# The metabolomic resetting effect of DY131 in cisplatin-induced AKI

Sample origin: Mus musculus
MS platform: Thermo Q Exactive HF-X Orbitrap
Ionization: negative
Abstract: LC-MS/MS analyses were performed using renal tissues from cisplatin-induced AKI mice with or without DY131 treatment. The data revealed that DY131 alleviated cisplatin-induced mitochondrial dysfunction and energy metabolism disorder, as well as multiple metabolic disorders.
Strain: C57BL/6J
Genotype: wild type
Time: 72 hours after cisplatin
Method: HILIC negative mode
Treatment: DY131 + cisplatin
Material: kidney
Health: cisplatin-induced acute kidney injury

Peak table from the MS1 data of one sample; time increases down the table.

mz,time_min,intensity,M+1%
223.027,11.10,1.8e4,-
227.004,11.12,3.0e4,-
239.999,11.12,1.6e4,-
180.041,11.13,2.6e4,-
193.008,11.15,4.5e4,-
235.181,11.17,2.2e4,-
124.006,11.21,2.3e5,-
184.937,11.21,3.4e4,-
99.005,11.23,9.4e4,-
240.000,11.24,2.1e4,-
243.062,11.24,2.0e4,-
282.252,11.24,1.7e4,-
257.960,11.26,2.7e4,-
168.102,11.26,2.4e4,-
126.903,11.28,2.5e4,-
204.970,11.28,2.3e4,-
166.983,11.29,1.3e5,-
295.085,11.29,3.2e4,-
267.073,11.32,5.3e4,-
308.187,11.32,3.0e4,-
164.034,11.32,2.2e4,-
211.108,11.34,2.7e4,-
244.960,11.34,2.2e4,-
237.091,11.34,2.0e4,-
138.940,11.35,4.7e4,-
86.024,11.35,3.7e4,-
347.038,11.35,2.0e4,-
156.997,11.37,1.4e5,-
391.286,11.37,1.8e4,-
129.055,11.39,1.0e5,-
181.008,11.42,2.7e4,-
280.997,11.43,2.8e4,-
158.081,11.45,3.6e4,-
160.039,11.45,2.6e4,-
168.065,11.45,2.3e4,-
104.034,11.45,1.9e4,-
185.081,11.50,3.4e4,-
118.040,11.50,3.2e4,-
212.092,11.50,1.5e4,-
164.034,11.51,2.7e4,-
128.900,11.53,2.8e4,-
191.055,11.53,2.5e4,-
227.004,11.54,2.2e4,-
243.062,11.54,1.8e4,-
267.090,11.56,4.2e4,-
310.174,11.56,3.4e4,-
142.050,11.59,5.1e4,-
168.066,11.59,2.6e4,-
170.081,11.59,2.4e4,-
241.119,11.61,3.7e4,-
150.055,11.61,3.0e4,-
194.939,11.62,3.3e4,-
233.154,11.62,2.8e4,-
328.184,11.64,3.0e4,-
86.024,11.70,4.5e4,-
169.061,11.70,2.7e4,-
160.039,11.70,2.7e4,-
391.286,11.76,1.9e4,-
138.939,11.79,4.9e4,-
253.217,11.81,1.9e4,-
123.901,11.81,1.9e4,-
213.185,11.83,1.6e4,-
160.060,11.84,2.1e4,-
133.001,11.87,2.5e4,-
223.027,11.87,1.9e4,-
347.038,11.87,1.6e4,-
126.903,11.87,1.5e4,-
158.910,11.89,3.9e4,-
201.025,11.90,2.9e4,-
